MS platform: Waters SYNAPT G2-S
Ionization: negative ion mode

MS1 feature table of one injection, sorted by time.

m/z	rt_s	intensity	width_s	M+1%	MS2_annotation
357.118	197	5.4e3	17	-
178.051	197	5.2e3	45	11
265.106	197	4.6e3	17	-
299.160	197	3.6e3	33	-
349.149	197	2.9e3	20	-
181.087	197	2.8e3	20	-
435.091	197	2.6e3	25	-
149.061	197	2.4e3	24	-
211.061	202	1.5e4	24	-
369.118	202	1.2e4	15	-
297.043	202	9.3e3	15	-
441.175	202	6.9e3	20	-
233.043	202	6.6e3	24	-
201.113	202	5.9e3	15	-
195.066	202	5.2e3	17	-
249.077	202	5.0e3	15	-
391.100	202	4.4e3	20	-
341.123	202	3.8e3	24	-
303.053	202	3.6e3	15	-
183.103	202	3.2e3	28	-
313.038	202	2.1e3	53	-
439.160	205	4.4e4	17	21
363.165	205	2.4e4	17	-
236.093	205	1.1e4	20	-
403.160	205	6.9e3	25	18
259.027	205	6.7e3	20	-
275.022	205	4.6e3	17	-
285.133	205	3.2e3	17	-
507.147	205	2.5e3	12	-
425.142	205	2.2e3	20	-
245.049	209	3.9e4	12	-	C10H13O5S-
431.227	209	7.8e3	12	18
449.201	209	5.1e3	24	25
393.063	209	5.0e3	20	-
273.043	209	4.1e3	15	-
303.087	209	3.5e3	28	-
233.012	209	2.9e3	33	-
521.200	209	2.6e3	24	-
477.174	209	2.0e3	15	-
313.093	214	1.8e4	48	18
248.095	214	1.6e4	17	-
361.149	214	1.6e4	17	16
349.091	214	5.8e3	17	-
135.045	214	4.7e3	24	-
453.175	214	4.1e3	17	-
383.132	214	4.0e3	20	19
303.107	214	3.3e3	32	-
371.097	214	2.1e3	17	-
197.082	217	3.3e4	17	-	C10H13O4-
219.064	217	2.3e4	17	-
229.018	217	1.7e4	17	-
153.092	217	9.6e3	17	-
385.186	217	8.4e3	28	-
425.181	217	4.7e3	17	-
407.065	217	3.6e3	32	-
411.202	217	2.8e3	20	-
146.061	217	2.6e3	25	-
185.082	217	2.4e3	17	-
273.007	222	8.6e3	13	-
269.150	222	5.8e3	13	-
309.043	222	4.8e3	13	-
247.155	222	4.0e3	28	-
141.092	222	2.8e3	28	-
445.204	222	2.3e3	32	-
243.124	225	1.7e4	17	14
387.202	225	1.2e4	17	-
207.064	225	7.3e3	13	-
383.097	225	6.5e3	17	-
265.106	225	6.2e3	17	-
245.012	225	2.6e3	20	-
193.051	230	1.0e4	15	-
367.103	230	8.4e3	15	-
335.075	230	6.4e3	23	-
347.171	230	4.1e3	25	-
381.118	230	2.8e3	15	-
199.008	234	1.0e5	12	-
385.169	234	4.5e4	25	19
325.093	234	4.0e4	16	-	C15H17O8-
119.051	234	1.9e4	12	-
447.223	234	6.2e3	20	25
222.974	234	3.8e3	15	-
283.119	234	3.4e3	16	-
193.036	234	2.9e3	37	-
459.150	237	1.4e4	20	22
229.018	237	1.2e4	25	-
241.108	237	6.6e3	20	14
263.091	237	5.5e3	15	-
481.132	237	5.3e3	23	23
197.119	237	4.6e3	15	-
453.139	237	2.3e3	20	39
377.146	237	2.2e3	15	-
229.145	237	2.1e3	16	-
359.134	242	6.0e4	13	-
183.103	242	3.9e4	17	10
175.025	242	2.2e4	17	7
273.044	242	2.1e4	21	-
427.121	242	8.2e3	20	-
457.134	242	4.3e3	17	-
261.044	242	3.9e3	17	-
355.103	242	3.3e3	25	-
193.087	242	2.1e3	12	-
425.144	245	5.8e4	13	-	C20H25O10-
137.061	245	8.3e3	20	-
479.227	245	2.2e3	17	-
401.181	250	1.3e4	13	-
447.093	250	7.9e3	23	-
383.171	250	6.8e3	33	-
287.150	250	4.4e3	17	-
341.033	250	4.3e3	12	-
245.140	250	2.1e3	25	-
242.997	250	2.1e3	17	-
355.049	254	7.4e3	12	-
265.107	254	5.4e3	16	-
297.043	254	3.3e3	33	-
397.149	254	3.0e3	16	-
540.211	254	2.9e3	17	34
187.098	258	6.1e4	12	9	C9H15O4-
209.079	258	3.2e4	12	10	C9H14NaO4-
396.111	258	1.2e4	25	23
125.097	258	1.0e4	12	-
525.232	258	7.7e3	12	-
447.185	258	5.6e3	15	-
277.066	258	4.9e3	15	-
437.108	258	3.0e3	45	-
271.050	258	2.4e3	12	-
345.155	262	8.1e4	17	16
485.165	262	7.2e4	20	22
259.028	262	6.0e3	17	-
237.124	265	6.4e4	20	-
427.196	265	1.1e4	15	17
411.201	265	4.2e3	28	23
433.205	265	3.3e3	15	-
283.027	265	2.8e3	12	-
425.143	265	2.2e3	12	-
507.206	270	6.2e3	28	-
449.201	270	5.9e3	28	23
265.144	270	4.0e3	17	-
203.071	270	2.4e3	25	-
373.149	270	2.4e3	17	-
325.037	270	2.1e3	28	-
495.222	274	7.7e4	12	-
243.124	274	9.3e3	13	-
481.242	274	5.3e3	37	-
265.106	274	3.7e3	25	-
398.126	274	3.0e3	17	-
269.150	278	4.0e5	17	-	C13H21N2O4-
361.149	278	1.7e4	17	8
145.062	278	7.5e3	20	-
271.155	278	6.4e3	12	-
385.184	278	5.9e3	17	24
444.071	278	4.4e3	17	-
367.012	278	3.9e3	13	-
389.144	278	2.1e3	25	-
345.155	282	3.2e6	13	15	C16H25O8-
691.315	282	6.9e5	13	-
405.175	282	2.8e5	17	17
713.297	282	2.4e5	13	-
413.141	282	4.5e4	13	17
485.165	282	2.2e4	17	-
201.022	282	2.0e4	20	-
445.078	282	1.1e4	20	-
361.186	282	7.4e3	24	-
285.134	282	4.7e3	17	-
227.128	282	3.6e3	25	-
385.168	282	2.8e3	20	-
465.104	282	2.4e3	17	-
334.132	282	2.1e3	25	-
383.152	287	1.3e4	24	-
217.018	287	1.1e4	12	-
327.108	287	9.6e3	17	-
425.144	287	9.0e3	20	-
385.147	287	6.3e3	20	-
395.095	287	2.5e3	28	-
411.128	287	2.1e3	25	-
319.191	290	3.4e4	37	21	C19H27O4-
427.157	290	1.4e4	20	-
273.170	290	3.4e3	20	-
399.183	290	2.8e3	12	-
363.165	290	2.3e3	20	-
145.931	290	2.0e3	93	-
389.090	294	4.5e4	12	-
429.195	294	1.1e4	28	-
411.072	294	8.1e3	12	-
267.123	294	3.5e3	15	-
345.155	298	1.1e6	16	14
413.141	298	6.3e4	16	16
481.129	298	7.8e3	28	22
509.237	298	6.1e3	12	-
329.070	298	6.1e3	13	-
444.071	298	5.1e3	16	-
429.109	298	4.1e3	25	-
549.116	298	3.6e3	20	-
433.206	298	2.5e3	16	-
475.112	298	2.2e3	25	-
383.170	298	2.1e3	16	-
338.069	302	9.2e3	12	-
381.137	302	4.6e3	12	-
398.127	307	8.0e3	16	25
481.242	307	2.2e3	20	-
425.180	310	1.1e4	16	26
